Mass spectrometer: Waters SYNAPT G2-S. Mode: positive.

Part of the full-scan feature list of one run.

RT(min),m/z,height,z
4.07,137.096,8.9e2,-
4.07,121.101,7.7e2,-
4.07,249.113,7.3e2,-
4.07,287.055,7.1e2,-
4.07,151.075,6.0e2,-
4.07,309.169,5.6e2,-
4.07,133.065,4.7e2,-
4.07,109.101,3.3e2,-
4.07,290.141,3.3e2,-
4.07,263.127,3.3e2,-
4.08,267.121,1.3e3,-
4.08,463.087,1.0e3,-
4.08,206.118,7.0e2,-
4.08,239.059,6.1e2,-
4.08,297.169,4.8e2,-
4.08,184.097,3.6e2,-
4.08,325.131,3.4e2,-
4.10,347.114,1.5e3,-
4.10,266.141,3.9e2,-
4.12,459.092,2.2e3,1
4.12,261.112,1.5e3,-
4.12,270.171,1.0e3,-
4.12,243.102,9.7e2,-
4.12,252.160,8.9e2,-
4.12,283.060,8.6e2,-
4.12,372.972,3.7e2,-
4.12,292.152,3.2e2,-
4.14,485.119,2.0e3,-
4.14,309.087,1.9e3,-
4.14,177.164,1.2e3,-
4.14,411.199,9.6e2,-
4.14,220.170,8.9e2,-
4.14,293.137,7.7e2,-
4.14,253.142,4.8e2,-
4.14,460.216,4.3e2,-
4.14,193.159,3.3e2,-
4.14,236.170,3.1e2,-
4.15,325.151,6.4e3,1
4.15,308.147,4.2e3,-
4.15,231.077,3.1e3,1
4.15,229.122,2.3e3,-
4.15,307.139,7.5e2,-
4.15,164.107,7.4e2,-
4.15,351.016,7.3e2,-
4.15,185.071,7.0e2,-
4.15,211.169,6.6e2,-
4.15,322.126,5.8e2,-
4.15,411.162,5.4e2,-
4.15,220.108,4.6e2,-
4.15,196.954,4.6e2,-
4.15,409.182,3.6e2,-
4.15,161.059,3.1e2,-
4.17,271.060,1.7e3,-
4.17,240.159,1.5e3,-
4.17,268.154,1.5e3,-
4.17,280.152,8.7e2,-
4.17,341.244,6.9e2,-
4.17,147.117,5.2e2,-
4.17,171.149,5.2e2,-
4.17,165.127,4.9e2,-
4.17,149.060,4.6e2,-
4.17,175.112,4.1e2,-
4.17,123.117,3.3e2,-
4.17,360.147,3.2e2,-
4.19,258.169,3.4e2,-
4.19,357.003,3.2e2,-
4.19,277.143,3.2e2,-
4.20,151.112,1.2e3,-
4.20,222.149,5.3e2,-
4.20,344.152,3.9e2,-
4.20,354.193,3.1e2,-
4.22,280.096,3.4e2,-
4.24,372.238,4.5e3,1
4.24,251.162,8.8e2,-
4.24,403.138,4.8e2,-
4.24,175.148,3.9e2,-
4.24,152.107,3.8e2,-
4.26,133.101,1.3e3,-
4.27,173.133,2.0e3,1
4.27,240.101,6.6e2,-
4.27,402.212,3.1e2,-
4.27,216.139,3.1e2,-
4.29,407.167,6.2e3,1
4.29,191.143,5.0e3,1
4.29,485.191,2.0e3,1
4.29,367.175,1.2e3,1
4.29,309.159,1.2e3,1
4.29,423.132,7.7e2,-
4.29,423.144,6.4e2,-
4.29,135.081,5.9e2,-
4.29,109.065,5.9e2,-
4.29,385.184,5.9e2,-
4.29,231.138,5.4e2,-
4.29,131.086,5.2e2,-
4.29,303.123,4.2e2,-
4.29,301.075,4.0e2,-
4.31,209.154,1.9e3,-
4.31,423.139,1.4e3,-
4.31,394.222,1.0e3,-
4.31,270.171,5.3e2,-
4.31,344.152,4.1e2,-
4.31,295.151,3.9e2,-
4.34,308.147,6.2e3,-
4.34,137.133,1.0e3,-
4.34,130.050,8.6e2,-
4.34,293.136,6.7e2,-
4.34,167.107,6.5e2,-
4.34,181.122,3.7e2,-
4.34,337.159,3.6e2,-
4.34,413.177,3.3e2,-
4.34,185.133,3.2e2,-
4.34,586.284,3.1e2,-
4.35,268.155,1.1e3,1
4.35,237.147,1.1e3,-
4.35,195.137,7.0e2,-
4.35,207.100,6.9e2,-
4.35,328.212,4.0e2,-
4.37,379.136,1.2e3,-
4.37,299.129,1.1e3,-
4.37,151.112,8.4e2,-
4.37,264.122,7.1e2,-
4.37,281.118,7.1e2,-
4.37,195.101,4.7e2,-
4.37,163.075,3.9e2,-
4.37,266.138,3.8e2,-
4.37,397.183,3.5e2,-
4.37,497.140,3.4e2,-
4.37,432.260,3.2e2,-
4.39,290.137,6.3e2,-
4.39,170.061,5.1e2,-
4.39,581.667,5.1e2,3
4.39,272.151,4.1e2,-
4.39,294.128,3.3e2,-
4.39,272.064,3.3e2,-
4.40,275.092,1.6e3,-
4.40,451.124,6.0e2,-
4.40,205.122,4.5e2,-
4.42,259.097,8.2e2,-
4.42,497.068,7.3e2,-
4.42,475.087,5.8e2,-
4.42,107.049,5.5e2,-
4.44,321.038,5.6e2,-
4.44,291.120,4.1e2,-
4.44,159.957,3.2e2,-
4.46,720.415,5.0e2,-
4.47,325.212,3.5e3,1
4.47,239.059,1.0e3,-
4.47,299.092,4.9e2,-
4.47,247.134,4.6e2,-
4.47,267.121,4.0e2,-
4.49,412.142,6.6e3,1
4.49,364.139,2.0e3,1
4.49,322.127,1.5e3,1
4.49,277.047,1.2e3,-
4.49,236.111,1.0e3,1
4.49,265.143,1.0e3,-
4.49,458.202,9.3e2,-
4.49,188.107,9.3e2,-
4.49,223.094,5.4e2,-
4.49,173.083,5.2e2,-
4.49,434.122,4.6e2,-
4.49,165.090,4.4e2,-
4.51,372.238,2.0e3,1
4.51,390.121,6.7e2,-
4.51,123.044,4.9e2,-
4.51,151.076,3.6e2,-
4.52,257.081,4.9e3,1
4.52,304.116,9.5e2,-
4.52,144.992,8.9e2,-
4.52,299.126,6.1e2,-
4.52,163.040,5.3e2,-
4.52,263.164,4.5e2,-
4.52,267.157,4.2e2,-
4.56,353.066,9.7e2,1
4.58,363.136,6.5e2,-
4.58,113.964,6.1e2,-
4.58,194.118,4.8e2,-
4.58,279.159,3.2e2,-
4.60,406.186,2.6e3,1
4.60,226.144,2.1e3,1
4.60,232.181,1.8e3,-
4.60,266.137,1.4e3,-
4.60,276.170,9.2e2,-
4.60,390.152,6.5e2,-
4.60,230.155,6.0e2,-
4.60,297.170,4.3e2,-
4.60,360.151,4.3e2,-
4.60,232.991,3.8e2,-
4.60,252.160,3.6e2,-
4.60,377.001,3.4e2,-
4.62,263.090,6.4e2,-
4.62,294.132,5.9e2,-
4.62,360.146,4.2e2,-
4.62,139.039,4.0e2,-
4.62,209.118,3.9e2,-
4.62,109.101,3.8e2,-
4.64,150.092,1.8e3,-
4.64,168.102,7.4e2,-
4.64,206.050,4.6e2,-
4.66,253.178,6.3e2,-
4.66,461.108,3.2e2,-
4.67,285.076,2.0e3,1
4.67,233.154,4.7e2,-
4.67,177.164,4.4e2,-
4.67,251.127,4.0e2,-
4.69,272.064,3.3e2,-
4.69,278.136,3.2e2,-
4.71,467.094,1.5e3,1
4.71,447.091,9.1e2,1
4.71,193.158,6.9e2,-
4.71,175.149,6.7e2,-
4.71,201.148,6.0e2,-
4.71,415.131,4.5e2,-
4.71,147.117,4.4e2,-
4.71,314.139,3.9e2,-
4.71,222.111,3.9e2,-
4.71,165.128,3.5e2,-
4.71,353.034,3.2e2,-
4.72,399.163,7.3e2,-
4.72,304.114,5.9e2,-
4.72,409.184,5.4e2,-
4.72,125.986,4.4e2,-
4.76,260.074,7.9e2,-
4.76,287.055,6.1e2,-
4.76,164.108,5.0e2,-
4.76,278.085,4.2e2,-
4.76,265.180,3.7e2,-
4.78,327.123,2.0e3,1
4.78,239.060,1.7e3,-
4.78,323.183,1.5e3,-
4.78,223.095,1.1e3,-
4.78,397.124,9.9e2,-
4.78,345.132,7.1e2,-
4.78,299.091,6.8e2,-
4.78,349.136,6.7e2,-
4.78,165.092,3.1e2,-
4.79,200.128,2.3e3,1
4.79,285.112,8.0e2,-
4.79,238.075,6.4e2,-
4.79,125.096,6.3e2,-
4.79,249.147,6.2e2,-
4.79,185.117,3.8e2,-
4.81,396.237,7.0e2,-
4.83,233.081,5.5e2,-
4.83,269.138,5.0e2,-
4.83,223.109,3.5e2,-
4.83,513.191,3.4e2,-
4.84,149.059,1.7e3,-
4.84,267.157,1.1e3,-
4.84,345.189,5.1e2,-
4.84,189.092,3.3e2,-
4.87,286.201,7.8e2,-
4.87,295.151,6.8e2,-
4.89,233.117,4.4e2,-
4.89,267.136,4.1e2,-
4.91,473.231,8.6e2,-
4.91,289.107,6.5e2,-
4.91,309.130,6.4e2,-
4.91,116.976,3.8e2,-
4.91,482.163,3.3e2,-
4.92,293.135,4.3e2,-
4.94,417.154,2.2e3,-
4.94,475.123,1.1e3,1
4.94,299.091,1.1e3,-
4.94,233.121,7.3e2,-
4.94,249.185,4.8e2,-
4.94,228.160,4.2e2,-
4.94,527.048,3.4e2,-
4.96,164.107,1.7e3,-
4.96,463.182,1.4e3,1
4.96,182.118,6.1e2,-
4.96,123.044,3.9e2,-
4.96,179.106,3.8e2,-
4.98,232.094,1.9e3,-
4.98,150.091,1.8e3,-
4.98,441.201,6.8e2,-
4.98,107.050,6.1e2,-
4.98,410.181,4.1e2,-
4.99,411.162,1.5e3,-
4.99,153.055,1.4e3,-
4.99,194.117,8.7e2,-
4.99,394.150,4.0e2,-
4.99,130.066,3.9e2,-
4.99,427.133,3.5e2,-
4.99,214.918,3.2e2,-
5.01,251.162,1.6e3,-
5.01,209.117,1.5e3,-
5.01,440.248,1.4e3,1
5.01,445.204,1.2e3,-
5.01,191.107,6.7e2,-
5.01,295.101,5.7e2,-
5.01,230.118,4.8e2,-
5.01,263.162,4.2e2,-
5.03,200.128,3.5e3,1
5.03,325.144,9.1e2,-
5.03,125.096,5.9e2,-
5.03,252.123,5.8e2,-
5.03,303.161,5.0e2,-
5.03,221.153,3.2e2,-
5.04,222.109,3.6e2,-
5.08,396.238,2.0e3,-
5.08,237.149,1.4e3,-
5.08,267.157,1.3e3,-
5.08,411.191,1.2e3,-
5.08,433.173,1.2e3,-
5.08,273.075,9.0e2,-
5.10,219.138,7.3e2,-
5.11,241.075,1.8e3,-
5.11,301.107,1.0e3,-
5.14,225.110,3.4e3,-
5.14,527.168,1.2e3,-
5.19,271.096,6.8e3,1
5.19,447.128,4.5e3,-
5.24,285.076,4.7e3,-
5.35,241.075,2.6e3,-
5.36,225.110,5.1e3,-
5.41,339.053,2.6e3,-
5.44,219.138,1.1e3,-
5.46,591.127,2.0e3,-
5.50,372.167,1.9e3,-
5.50,266.139,1.6e3,-
5.51,123.044,3.5e3,-
5.51,361.005,2.6e3,-
5.53,243.102,4.7e3,-
5.53,133.065,1.3e3,-
5.55,107.049,1.9e3,-
5.55,421.037,1.6e3,-
5.56,235.133,2.4e3,-
5.58,244.105,8.7e2,-
5.62,177.164,5.6e3,-
5.62,411.198,2.2e3,-
5.65,279.093,1.0e3,-
5.68,209.117,3.2e3,-
5.68,121.102,1.2e3,-
5.70,293.042,1.1e3,-
5.71,266.137,6.2e3,-
5.71,226.144,2.2e3,-
5.73,221.154,1.9e3,-
5.73,263.164,1.3e3,-
5.73,133.101,1.1e3,-
5.75,315.087,1.9e3,-
5.75,219.138,1.3e3,-
5.82,394.149,8.0e3,-
5.83,1103.486,8.0e3,-
5.83,1172.580,7.4e3,-
5.83,888.680,7.3e3,-
5.83,1035.790,7.0e3,-
5.83,1103.313,6.9e3,-
5.83,1103.606,6.7e3,-
5.83,1035.631,6.3e3,3
5.83,1103.666,6.2e3,-
5.83,1103.843,5.3e3,-
5.85,1042.405,6.7e3,-
5.85,1096.659,6.6e3,-
5.85,1045.628,6.0e3,-
5.85,1035.678,5.7e3,-
5.85,1164.958,4.8e3,-
5.85,1177.646,4.7e3,-
5.85,1167.517,4.5e3,-
5.87,1176.457,8.0e3,-
5.87,1168.268,8.0e3,2
5.87,984.280,7.8e3,-
5.87,1107.254,7.6e3,-
5.87,1045.906,7.6e3,-
5.87,1038.409,7.3e3,3
5.87,1045.797,6.3e3,-
5.87,1059.910,6.3e3,-
5.87,1176.331,5.9e3,-
5.87,1108.020,5.0e3,-
5.88,1106.370,7.6e3,1
5.88,1107.547,7.1e3,-
5.88,1176.269,6.9e3,2
5.88,1098.843,6.9e3,-
5.88,1098.429,6.8e3,-
5.88,1038.506,6.5e3,3
5.88,1046.016,6.4e3,-
5.88,1099.197,6.1e3,-
5.88,1099.372,5.1e3,-
5.88,1110.965,4.3e3,-
5.88,1047.516,4.0e3,-
5.90,983.855,7.2e3,-
5.90,891.250,7.1e3,3
5.90,1099.491,6.8e3,-
5.90,1106.487,6.0e3,-
5.90,1107.610,5.9e3,-
5.90,892.203,5.1e3,-
5.90,1041.180,4.9e3,-
5.90,1038.137,4.4e3,-
5.90,1175.328,4.3e3,-
6.10,985.857,7.0e3,-
6.12,1166.077,7.7e3,-
6.17,985.592,2.6e3,-
6.23,1040.354,7.5e3,-
6.25,1097.955,7.7e3,-
6.27,1100.483,7.6e3,-
6.28,1112.138,4.0e3,-
6.28,1040.128,2.5e3,-
6.30,984.906,2.2e3,-
6.32,1193.761,6.4e3,-
6.32,1097.838,3.6e3,-
